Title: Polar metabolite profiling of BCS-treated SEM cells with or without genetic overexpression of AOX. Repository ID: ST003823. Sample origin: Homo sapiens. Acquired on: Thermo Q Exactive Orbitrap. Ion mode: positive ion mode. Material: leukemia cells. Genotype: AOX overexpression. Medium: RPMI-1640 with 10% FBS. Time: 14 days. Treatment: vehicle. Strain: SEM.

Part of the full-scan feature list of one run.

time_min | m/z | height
16.64 | 140.126 | 3.8e4
16.67 | 257.967 | 3.8e4
16.80 | 351.935 | 8.1e4
16.80 | 375.935 | 6.6e4
16.80 | 256.983 | 4.1e4
16.82 | 367.091 | 4.9e4
16.85 | 96.957 | 3.8e4
16.90 | 274.993 | 5.3e4
16.96 | 378.898 | 4.0e4
16.98 | 164.103 | 2.9e5
16.98 | 198.000 | 6.0e4
16.98 | 274.943 | 3.9e4
17.09 | 452.879 | 6.0e4
17.09 | 221.016 | 4.0e4
17.22 | 710.072 | 4.3e4
17.27 | 197.016 | 7.8e4
17.29 | 166.090 | 5.3e4
17.29 | 273.959 | 4.9e4
17.32 | 438.839 | 4.3e4
17.35 | 233.174 | 6.9e4
17.37 | 119.039 | 4.1e4
17.37 | 710.214 | 3.8e4
17.40 | 161.050 | 7.1e4
17.50 | 374.901 | 1.4e5
17.53 | 297.959 | 6.4e4
17.55 | 440.941 | 3.9e4
17.58 | 143.039 | 1.6e5
17.58 | 296.924 | 1.1e5
17.58 | 422.863 | 3.7e4
17.58 | 378.872 | 3.7e4
17.61 | 160.180 | 6.6e4
17.63 | 218.948 | 7.1e4
17.63 | 362.896 | 5.4e4
17.63 | 414.848 | 4.8e4
17.66 | 219.174 | 4.5e4
17.74 | 143.106 | 4.3e4
17.76 | 304.247 | 8.5e4
17.76 | 97.076 | 5.3e4
17.76 | 133.101 | 4.4e4
17.79 | 128.991 | 1.6e5
17.79 | 250.999 | 1.3e5
17.79 | 129.138 | 1.2e5
17.79 | 218.110 | 1.0e5
17.79 | 151.111 | 7.3e4
17.79 | 142.086 | 5.1e4
17.79 | 71.084 | 4.3e4
17.81 | 180.963 | 2.2e5
17.81 | 186.944 | 1.1e5
17.81 | 155.070 | 8.6e4
17.81 | 374.855 | 8.2e4
17.81 | 71.085 | 5.3e4
17.83 | 140.971 | 2.5e5
17.83 | 73.065 | 6.9e4
17.88 | 75.199 | 1.5e5
17.88 | 286.927 | 1.4e5
17.88 | 155.106 | 9.3e4
17.91 | 128.914 | 5.7e5
17.91 | 689.766 | 4.1e5
17.91 | 128.944 | 3.9e5
17.91 | 699.789 | 3.9e5
17.91 | 317.914 | 2.0e5
17.91 | 766.734 | 1.8e5
17.91 | 80.084 | 9.2e4
17.93 | 539.846 | 5.7e5
17.93 | 128.946 | 5.3e5
17.93 | 447.345 | 2.6e5
17.93 | 624.325 | 2.5e5
17.93 | 761.284 | 2.4e5
17.93 | 466.884 | 2.3e5
17.93 | 770.304 | 2.2e5
17.93 | 484.894 | 1.3e5
17.93 | 236.933 | 1.2e5
17.93 | 294.871 | 1.2e5
17.93 | 106.971 | 1.1e5
17.93 | 933.703 | 1.1e5
17.96 | 274.935 | 5.3e5
17.96 | 497.854 | 3.2e5
17.96 | 73.196 | 3.0e5
17.96 | 292.875 | 2.8e5
17.96 | 302.904 | 2.7e5
17.96 | 234.933 | 2.6e5
17.96 | 845.266 | 2.5e5
17.96 | 890.698 | 2.3e5
17.96 | 678.806 | 1.9e5
17.96 | 732.249 | 1.8e5
17.96 | 185.114 | 1.4e5
17.98 | 853.783 | 5.1e5
17.98 | 758.810 | 4.1e5
17.98 | 979.758 | 4.1e5
17.98 | 674.829 | 3.8e5
17.98 | 721.772 | 3.4e5
17.98 | 835.751 | 3.3e5
17.98 | 708.306 | 3.2e5
17.98 | 739.809 | 3.1e5
17.98 | 794.258 | 2.9e5
17.98 | 248.930 | 2.8e5
17.98 | 173.078 | 2.7e5
17.98 | 907.271 | 2.6e5
17.98 | 466.853 | 2.4e5
17.98 | 438.877 | 2.3e5
17.98 | 887.259 | 2.2e5
17.98 | 679.264 | 2.1e5
17.98 | 462.876 | 2.0e5
17.98 | 677.304 | 2.0e5
17.98 | 72.757 | 1.8e5
17.98 | 926.778 | 1.8e5
17.98 | 266.943 | 1.7e5
17.98 | 857.728 | 1.6e5
17.98 | 84.970 | 1.5e5
17.98 | 753.737 | 1.5e5
17.98 | 89.059 | 1.3e5
17.98 | 70.315 | 1.3e5
17.98 | 91.420 | 1.2e5
18.01 | 937.771 | 5.3e5
18.01 | 824.760 | 4.7e5
18.01 | 941.710 | 3.7e5
18.01 | 837.716 | 3.7e5
18.01 | 435.853 | 3.1e5
18.01 | 699.286 | 3.1e5
18.01 | 250.948 | 2.7e5
18.01 | 572.848 | 2.6e5
18.01 | 70.753 | 2.5e5
18.01 | 834.280 | 2.5e5
18.01 | 169.979 | 2.5e5
18.01 | 488.867 | 2.4e5
18.01 | 615.306 | 2.3e5
18.01 | 102.974 | 2.3e5
18.01 | 332.914 | 2.3e5
18.01 | 772.274 | 2.3e5
18.01 | 528.853 | 2.2e5
18.01 | 865.275 | 2.2e5
18.01 | 867.249 | 2.2e5
18.01 | 212.032 | 2.1e5
18.01 | 899.721 | 2.0e5
18.01 | 593.327 | 2.0e5
18.01 | 215.125 | 2.0e5
18.01 | 647.778 | 1.8e5
18.01 | 909.243 | 1.7e5
18.01 | 80.084 | 1.5e5
18.01 | 844.719 | 1.4e5
18.01 | 89.416 | 1.4e5
18.01 | 213.109 | 1.4e5
18.01 | 741.280 | 1.3e5
18.01 | 77.639 | 1.3e5
18.01 | 91.859 | 1.1e5
18.03 | 572.800 | 5.3e5
18.03 | 981.732 | 5.0e5
18.03 | 815.741 | 4.7e5
18.03 | 751.764 | 4.6e5
18.03 | 487.866 | 4.4e5
18.03 | 895.776 | 4.3e5
18.03 | 908.740 | 4.1e5
18.03 | 84.963 | 3.7e5
18.03 | 697.314 | 3.3e5
18.03 | 773.747 | 3.3e5
18.03 | 638.792 | 3.2e5
18.03 | 940.246 | 2.9e5
18.03 | 519.821 | 2.7e5
18.03 | 320.902 | 2.7e5
18.03 | 823.289 | 2.7e5
18.03 | 812.297 | 2.4e5
18.03 | 666.317 | 2.4e5
18.03 | 960.249 | 2.3e5
18.03 | 635.316 | 2.1e5
18.03 | 844.714 | 2.1e5
18.03 | 971.240 | 2.0e5
18.03 | 199.180 | 1.8e5
18.03 | 149.117 | 1.7e5
18.03 | 398.838 | 1.5e5
18.03 | 646.307 | 1.4e5
18.03 | 70.753 | 1.4e5
18.03 | 72.757 | 1.1e5
18.03 | 100.752 | 9.5e4
18.05 | 466.839 | 5.7e5
18.05 | 615.808 | 5.2e5
18.05 | 398.882 | 3.9e5
18.05 | 994.696 | 3.9e5
18.05 | 877.739 | 3.7e5
18.05 | 972.712 | 3.3e5
18.05 | 700.790 | 3.1e5
18.05 | 477.844 | 2.9e5
18.05 | 606.291 | 2.3e5
18.05 | 896.277 | 2.1e5
18.05 | 943.681 | 2.1e5
18.05 | 929.254 | 2.1e5
18.05 | 868.721 | 2.0e5
18.05 | 562.326 | 1.9e5
18.05 | 261.130 | 1.8e5
18.05 | 464.854 | 1.8e5
18.05 | 582.336 | 1.6e5
18.05 | 115.123 | 1.6e5
18.05 | 740.809 | 1.4e5
18.05 | 235.015 | 1.4e5
18.05 | 544.844 | 1.4e5
18.05 | 70.315 | 1.3e5
18.05 | 93.862 | 8.5e4
18.08 | 643.833 | 5.8e5
18.08 | 939.744 | 5.6e5
18.08 | 601.844 | 5.4e5
18.08 | 234.907 | 4.8e5
